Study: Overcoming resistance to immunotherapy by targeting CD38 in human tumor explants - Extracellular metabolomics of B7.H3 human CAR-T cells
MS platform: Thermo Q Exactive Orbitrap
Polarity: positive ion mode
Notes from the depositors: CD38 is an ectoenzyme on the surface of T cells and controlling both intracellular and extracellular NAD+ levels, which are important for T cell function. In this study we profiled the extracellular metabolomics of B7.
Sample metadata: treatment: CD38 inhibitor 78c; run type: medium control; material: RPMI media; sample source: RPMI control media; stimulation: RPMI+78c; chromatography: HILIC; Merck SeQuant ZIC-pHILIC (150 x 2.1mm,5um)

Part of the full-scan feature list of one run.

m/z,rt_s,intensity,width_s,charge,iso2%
224.067,589,9.5e5,8,-,-
243.074,589,7.5e5,9,-,-
300.130,589,6.0e5,14,-,-
912.799,589,4.5e5,39,-,-
391.183,589,3.6e5,12,-,-
245.125,589,3.4e5,12,-,-
164.092,590,1.8e6,14,-,-
912.863,590,8.0e5,9,-,-
215.114,590,5.3e5,14,-,-
299.037,591,8.0e5,10,-,-
131.034,591,8.0e5,13,-,-
153.071,591,6.0e5,13,-,-
262.051,591,3.9e5,10,-,-
192.025,592,1.7e6,12,-,-
317.083,592,1.1e6,10,1,-
130.045,592,1.0e6,10,-,-
339.065,592,5.9e5,10,-,-
130.057,592,4.6e5,14,-,-
302.135,592,4.4e5,14,-,-
214.059,594,1.7e6,10,-,-
114.055,594,1.4e6,17,-,-
70.065,594,9.7e5,14,-,-
89.055,594,6.3e5,10,-,-
107.066,594,5.1e5,12,-,-
158.093,594,4.9e5,15,-,-
119.090,594,4.5e5,46,-,-
211.057,594,4.4e5,9,-,-
226.038,594,4.2e5,13,-,-
170.043,594,4.0e5,10,-,-
387.191,594,3.6e5,10,-,-
115.087,595,1.9e6,13,-,-
177.101,595,1.2e6,12,-,-
148.052,595,9.4e5,10,-,-
130.098,595,8.1e5,20,-,-
212.005,595,8.0e5,13,-,-
148.014,595,7.2e5,12,-,-
269.026,595,7.0e5,12,-,-
141.066,595,6.1e5,16,-,-
133.097,595,5.5e5,13,-,-
160.074,595,4.7e5,13,-,-
141.051,595,3.8e5,73,-,-
128.107,596,4.5e5,132,-,-
319.161,597,2.2e6,14,1,-
200.103,597,9.3e5,15,-,-
263.124,597,6.8e5,18,-,-
159.070,597,5.3e5,12,-,-
176.095,597,4.5e5,7,-,-
200.056,597,3.5e5,18,-,-
123.040,598,3.0e6,76,-,-
249.145,598,2.3e6,15,1,-
259.140,598,1.8e6,22,-,-
154.098,598,1.6e6,31,-,-
256.093,598,1.0e6,15,-,-
332.193,598,9.7e5,10,-,-
185.104,598,8.2e5,13,-,-
160.108,598,5.7e5,46,-,-
303.068,598,3.9e5,6,-,-
212.104,598,3.7e5,13,-,-
218.103,599,4.5e5,30,-,-
241.130,600,2.1e6,15,1,-
230.114,600,1.4e6,22,1,-
285.119,600,1.3e6,12,-,-
245.077,600,5.6e5,12,-,-
172.133,602,2.4e6,138,-,-
273.003,602,1.6e6,10,-,-
178.009,602,1.5e6,12,-,-
271.140,602,1.5e6,14,-,-
275.087,602,1.1e6,16,-,-
356.155,602,7.9e5,16,-,-
218.114,602,6.7e5,12,-,-
311.034,602,4.7e5,8,-,-
146.981,602,4.6e5,114,-,-
219.134,602,4.4e5,14,-,-
164.056,602,4.2e5,33,-,-
238.067,602,3.6e5,7,-,-
252.134,602,3.5e5,22,-,-
321.140,602,3.4e5,47,-,-
139.055,603,3.1e6,9,-,-
238.092,603,2.2e6,12,1,-
177.062,603,2.0e6,9,-,-
202.071,603,1.3e6,10,-,-
215.018,603,9.9e5,9,-,-
157.061,603,8.1e5,10,-,-
289.052,603,7.3e5,9,-,-
260.074,603,6.2e5,15,-,-
279.119,603,5.6e5,15,-,-
329.062,603,4.8e5,16,-,-
197.041,603,4.5e5,9,-,-
294.985,603,4.2e5,10,-,-
263.087,603,4.1e5,10,-,-
212.064,603,3.9e5,13,-,-
294.082,603,3.6e5,8,-,-
74.024,604,1.9e6,9,-,-
158.154,604,7.2e5,140,-,-
364.123,604,5.7e5,6,-,-
186.076,604,3.6e5,10,-,-
250.051,606,3.7e5,44,-,-
321.093,607,1.6e6,13,-,-
89.071,607,6.3e5,84,-,-
109.101,607,5.1e5,133,-,-
